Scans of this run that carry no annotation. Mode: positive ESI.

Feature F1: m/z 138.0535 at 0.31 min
**tall (>30%)** 79.021; 80.947; 138.055
**short (<5%)** 94.062; 106.051

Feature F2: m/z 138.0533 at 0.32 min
**tall (>30%)** 79.019; 138.054
**medium (5-30%)** 80.948; 121.041; 130.068

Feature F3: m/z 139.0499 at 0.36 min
**tall (>30%)** 79.020; 139.048
**medium (5-30%)** 119.018; 121.040
**short (<5%)** 80.949

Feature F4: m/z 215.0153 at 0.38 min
**tall (>30%)** 215.017
**medium (5-30%)** 86.965; 128.985; 137.013; 149.918; 170.120; 174.990; 183.016; 192.976; 193.000; 196.006; 207.057; 211.010
**short (<5%)** 128.066; 132.883; 151.934; 165.004; 178.103; 201.013

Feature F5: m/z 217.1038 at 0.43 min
**tall (>30%)** 128.071; 217.105
**medium (5-30%)** 111.968; 125.985; 127.013; 127.037; 130.962; 134.938; 139.046; 146.996; 148.036; 156.084; 162.124; 175.019; 187.019; 193.004
**short (<5%)** 183.015; 194.003

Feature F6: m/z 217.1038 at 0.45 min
**tall (>30%)** 217.103
**medium (5-30%)** 84.954; 115.036; 127.035; 127.998; 128.071; 133.934; 139.093; 159.065; 170.113; 175.999; 192.995; 194.000; 195.014; 197.034; 199.116; 209.035
**short (<5%)** 190.041; 198.944

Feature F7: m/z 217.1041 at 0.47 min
**tall (>30%)** 217.105
**medium (5-30%)** 83.049; 84.960; 95.082; 96.994; 128.073; 128.986; 151.939; 164.999; 172.100; 174.983; 179.022; 193.005; 193.039; 211.010; 215.020
**short (<5%)** 192.986; 199.990

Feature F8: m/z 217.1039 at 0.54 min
**tall (>30%)** 217.106
**medium (5-30%)** 128.070; 136.953; 174.118; 174.996; 193.000; 194.923; 195.009; 198.098; 200.137; 211.004
**short (<5%)** 170.114; 207.054

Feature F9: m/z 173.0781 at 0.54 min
**tall (>30%)** 173.077
**medium (5-30%)** 80.949; 84.954; 87.042; 90.902; 125.997; 128.964; 130.961; 131.927; 136.896; 139.007; 143.995; 151.932; 163.015; 166.961; 166.984
**short (<5%)** 149.936

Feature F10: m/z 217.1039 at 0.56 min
**tall (>30%)** 217.104
**medium (5-30%)** 128.068; 147.986; 148.005; 162.006; 163.010; 171.126; 173.988; 183.011; 193.029; 214.917
**short (<5%)** 192.997

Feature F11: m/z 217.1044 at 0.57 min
**tall (>30%)** 217.107
**medium (5-30%)** 125.977; 128.047; 133.004; 133.931; 143.985; 147.988; 149.018; 154.025; 158.967; 159.085; 177.020; 193.007; 196.950; 197.033; 205.004
**short (<5%)** 128.069

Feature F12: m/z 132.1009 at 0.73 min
**tall (>30%)** 86.095; 132.100
**medium (5-30%)** 84.959; 120.024

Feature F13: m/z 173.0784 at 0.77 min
**tall (>30%)** 173.078
**medium (5-30%)** 84.959; 97.039; 111.041; 114.946; 120.983; 125.985; 140.043; 142.987; 143.952; 144.992; 149.939; 150.969; 153.049
**short (<5%)** 125.963; 161.993

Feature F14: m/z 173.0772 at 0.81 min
**tall (>30%)** 173.078
**medium (5-30%)** 90.902; 116.083; 125.987; 126.973; 139.073; 143.996; 162.002; 167.973; 171.004
**short (<5%)** 102.966; 143.977

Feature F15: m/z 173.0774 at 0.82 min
**tall (>30%)** 84.960; 173.079
**medium (5-30%)** 99.042; 102.972; 109.097; 120.025; 125.931; 125.985; 127.074; 130.959; 130.987; 131.985; 132.004; 136.027; 138.987; 143.999; 155.063; 155.829; 156.111; 162.004; 163.011; 167.010
**short (<5%)** 128.010; 149.944

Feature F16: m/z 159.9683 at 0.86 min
**tall (>30%)** 97.969; 131.973; 141.955; 159.968
**medium (5-30%)** 90.979; 113.961; 118.942; 124.989; 125.963; 133.064; 136.946; 142.036; 143.071

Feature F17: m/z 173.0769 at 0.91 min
**tall (>30%)** 84.960; 173.075
**medium (5-30%)** 102.968; 125.983; 130.960; 143.996; 149.002; 152.956; 155.974; 162.003; 167.020; 168.018
**short (<5%)** 143.949; 154.962

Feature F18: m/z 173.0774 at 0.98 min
**tall (>30%)** 173.077
**medium (5-30%)** 84.959; 86.948; 102.969; 110.974; 120.977; 126.947; 128.990; 131.932; 138.951; 143.988; 148.007; 150.017; 153.978; 156.959; 162.000; 168.971
**short (<5%)** 148.980; 151.002; 155.015; 163.011

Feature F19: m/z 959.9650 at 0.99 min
**tall (>30%)** 959.967
**medium (5-30%)** 159.066; 196.951; 321.921; 429.408; 520.807; 538.567; 561.900; 629.854; 646.774; 694.710; 713.241; 730.850; 739.676; 776.045; 825.796; 830.366; 893.531; 913.550; 922.006; 936.329; 944.017; 957.617; 957.890; 957.970

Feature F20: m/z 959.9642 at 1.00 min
**tall (>30%)** 959.970
**medium (5-30%)** 153.005; 501.274; 507.828; 565.922; 677.996; 697.432; 708.604; 757.805; 785.064; 810.615; 943.970; 952.115
**short (<5%)** 531.195; 567.505; 583.859; 636.887; 673.630; 687.660; 922.011; 955.981; 957.983

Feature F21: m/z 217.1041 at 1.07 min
**tall (>30%)** 217.102
**medium (5-30%)** 84.960; 128.069; 129.071; 129.973; 130.083; 130.963; 143.997; 165.979; 172.102; 173.987; 176.943; 192.996; 195.015; 198.937; 200.093

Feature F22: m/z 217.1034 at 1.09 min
**tall (>30%)** 217.104
**medium (5-30%)** 84.957; 119.075; 128.073; 142.086; 144.105; 165.010; 177.008; 211.013
**short (<5%)** 143.995; 172.100; 195.022

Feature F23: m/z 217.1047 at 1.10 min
**tall (>30%)** 217.104
**medium (5-30%)** 114.954; 123.077; 128.069; 132.960; 161.828; 165.004; 174.943; 176.002; 193.002; 198.957; 200.017; 200.091; 212.945

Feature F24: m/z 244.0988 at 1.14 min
**tall (>30%)** 120.082; 166.085
**medium (5-30%)** 120.050; 130.967; 132.060; 154.021; 164.115; 164.897; 175.987; 176.037; 185.015; 186.974; 187.982; 191.996; 200.037; 202.973; 220.980

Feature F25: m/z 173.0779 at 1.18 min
**tall (>30%)** 173.076
**medium (5-30%)** 83.018; 84.959; 102.968; 125.987; 126.991; 131.928; 131.983; 132.002; 139.016; 142.983; 143.998; 144.964; 146.059; 149.939; 150.008; 150.939; 155.977; 162.005; 166.982
**short (<5%)** 159.067

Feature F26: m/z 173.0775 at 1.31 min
**tall (>30%)** 84.959; 173.077
**medium (5-30%)** 128.017; 130.964; 131.021; 143.992; 144.980; 149.937; 150.013; 150.965; 162.009; 163.012; 164.058

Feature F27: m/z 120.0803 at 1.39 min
**tall (>30%)** 120.079
**medium (5-30%)** 96.983

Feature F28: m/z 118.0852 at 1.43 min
**tall (>30%)** 118.086
**medium (5-30%)** 98.972

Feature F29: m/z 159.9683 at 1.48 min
**tall (>30%)** 159.968
**medium (5-30%)** 79.021; 97.968; 98.972; 101.001; 106.992; 113.960; 120.021; 121.035; 124.970; 125.982; 128.948; 131.920; 131.973; 135.949; 135.998; 141.959; 150.981; 156.975
**short (<5%)** 142.951

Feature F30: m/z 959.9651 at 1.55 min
**tall (>30%)** 959.964
**medium (5-30%)** 250.914; 266.926; 279.881; 552.137; 565.964; 742.670; 779.499; 781.561; 788.953; 789.271; 796.273; 846.645; 893.298; 922.016; 957.961
**short (<5%)** 630.842; 652.873; 677.978; 758.940; 800.950; 832.476

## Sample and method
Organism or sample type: Mus musculus
Instrument: maXis
Data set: CalTech murine model autism study
